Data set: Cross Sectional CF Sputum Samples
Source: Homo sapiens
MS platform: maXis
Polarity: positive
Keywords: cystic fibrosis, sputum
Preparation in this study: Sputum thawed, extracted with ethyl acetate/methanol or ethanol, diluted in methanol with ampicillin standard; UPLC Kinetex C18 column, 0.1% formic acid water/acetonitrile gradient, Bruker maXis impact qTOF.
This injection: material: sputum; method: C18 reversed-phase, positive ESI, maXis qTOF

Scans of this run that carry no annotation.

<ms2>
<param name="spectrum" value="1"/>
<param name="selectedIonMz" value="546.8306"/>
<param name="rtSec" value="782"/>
<mass>526.651 518.408 381.185 362.942 341.334 296.344 293.289 284.806 272.998 269.237 268.288 256.961 256.258 252.084 226.941 218.903 216.913 214.997 206.877 184.883 176.052 162.039 134.983 134.010 107.991 90.958 90.923 80.925</mass>
<rel_int>5810 6000 7333 5048 6000 5522 4665 6381 5239 6572 4475 4855 4475 6952 4570 7616 8285 6000 6572 4760 7143 5429 4475 4855 6284 9999 5903 5522</rel_int>
</ms2>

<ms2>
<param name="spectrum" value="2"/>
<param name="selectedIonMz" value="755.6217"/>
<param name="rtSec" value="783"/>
<mass>712.384 711.381 504.108 503.112 475.005 431.078 430.086 429.087 415.035 359.024 356.066 355.063 344.974 341.021 301.055 300.053 299.055 295.094 281.045 253.061 239.086 235.052 225.033 209.069 181.074 167.044 149.032 147.053</mass>
<rel_int>1815 2403 1443 3689 1791 2212 1454 3342 3244 5082 2031 3906 1659 2247 1466 3244 9999 1599 1382 4362 4555 1490 3064 1418 1454 3149 2717 1503</rel_int>
</ms2>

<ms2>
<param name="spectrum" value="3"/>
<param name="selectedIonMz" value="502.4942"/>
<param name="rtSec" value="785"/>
<mass>502.490 500.274 461.241 376.053 372.238 370.128 331.084 298.134 288.813 286.985 280.255 270.301 249.154 242.844 219.745 208.884 195.960 190.036 186.897 184.876 176.065 159.946 158.948 149.076 146.994 134.992 90.959 80.930</mass>
<rel_int>9999 2160 1758 1867 1721 2087 1941 2087 1867 1867 2160 1611 2051 1721 2307 2051 1794 1904 1758 2197 2197 1904 2856 1831 2014 1904 3076 1758</rel_int>
</ms2>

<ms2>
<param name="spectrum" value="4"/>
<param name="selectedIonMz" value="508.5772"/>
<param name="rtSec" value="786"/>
<mass>508.578 506.521 505.606 505.516 449.744 422.435 388.361 335.024 311.888 284.317 282.269 274.933 270.298 268.292 256.952 254.244 242.976 242.877 242.057 200.852 190.980 184.875 184.192 177.029 176.055 162.042 158.947 90.953</mass>
<rel_int>9999 2746 1964 3481 1317 1495 1250 1339 1495 1517 1428 1250 1250 1295 1250 1250 1428 1339 1295 1629 1227 1673 1406 1406 1651 1384 1451 1562</rel_int>
</ms2>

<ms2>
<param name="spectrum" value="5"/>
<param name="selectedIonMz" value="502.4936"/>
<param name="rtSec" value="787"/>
<mass>502.496 500.479 500.360 470.548 443.216 418.160 337.270 336.332 317.188 307.073 305.980 301.207 298.151 297.122 297.016 284.810 268.294 257.261 233.027 230.968 216.913 199.025 184.902 184.876 176.054 158.955 107.037 90.957</mass>
<rel_int>9999 799 783 881 881 799 946 1028 865 929 914 799 929 881 815 865 832 897 767 995 848 767 881 1256 979 848 1224 832</rel_int>
</ms2>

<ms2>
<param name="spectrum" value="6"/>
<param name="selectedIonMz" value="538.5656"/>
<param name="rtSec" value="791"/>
<mass>536.604 520.610 492.549 479.499 438.495 425.763 415.141 402.819 356.960 334.191 284.339 284.320 284.284 282.309 282.265 270.308 256.255 244.836 243.112 226.943 200.940 162.037 158.948 148.923 144.001 106.934 101.045 90.957</mass>
<rel_int>9999 846 1169 723 846 923 862 800 738 831 1877 939 1077 1277 1153 1831 831 738 1153 1692 800 923 984 969 1046 984 1307 862</rel_int>
</ms2>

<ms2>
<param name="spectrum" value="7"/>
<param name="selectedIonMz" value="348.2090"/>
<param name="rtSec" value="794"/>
<mass>333.178 333.149 328.135 323.163 293.102 249.148 248.141 242.087 240.124 232.115 231.133 230.133 208.129 207.129 207.109 206.129 202.048 196.076 190.085 189.099 181.868 172.078 166.101 165.102 150.067 148.072 122.041 107.043</mass>
<rel_int>1202 1297 1659 1538 1226 1443 5912 1322 1297 1226 1130 7861 1322 1274 1274 9999 1634 1130 1346 2837 1443 1274 1443 1947 3051 4614 1369 2885</rel_int>
</ms2>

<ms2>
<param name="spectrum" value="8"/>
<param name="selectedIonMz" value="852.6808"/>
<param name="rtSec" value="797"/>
<mass>849.657 826.801 824.716 689.855 677.779 627.821 536.795 523.294 484.828 465.970 465.756 454.189 441.765 430.922 362.923 318.133 310.881 291.780 269.984 226.941 223.046 186.066 185.065 184.062 158.952 140.126 135.050 133.072</mass>
<rel_int>1142 795 1175 811 944 1010 844 1109 861 976 811 844 844 1027 976 878 795 861 894 2467 1175 944 1291 9999 1606 795 1059 844</rel_int>
</ms2>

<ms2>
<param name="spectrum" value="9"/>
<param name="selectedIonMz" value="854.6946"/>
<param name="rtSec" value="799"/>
<mass>852.705 852.664 814.590 812.492 809.028 808.000 789.633 784.764 727.810 638.992 626.272 575.517 563.717 536.799 337.251 336.922 310.955 308.876 298.916 290.165 286.829 242.914 226.940 205.086 185.061 184.061 168.057 90.963</mass>
<rel_int>1099 820 855 873 925 1064 820 995 977 1047 873 803 890 785 942 873 768 785 1308 855 1047 820 1361 1012 1152 9999 1082 1378</rel_int>
</ms2>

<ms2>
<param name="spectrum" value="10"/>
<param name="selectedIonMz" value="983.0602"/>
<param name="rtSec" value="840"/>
<mass>943.960 924.982 923.005 922.125 922.011 921.823 857.110 856.860 848.785 835.735 777.641 773.815 772.533 758.989 718.737 714.570 692.358 659.791 526.791 503.154 440.971 337.105 295.182 263.878 229.038 208.057 200.153 124.021</mass>
<rel_int>968 945 1889 898 9999 1198 1221 1498 1383 991 991 1037 876 922 1014 1198 945 1060 968 1106 1060 1244 1474 1037 1221 1244 1360 1360</rel_int>
</ms2>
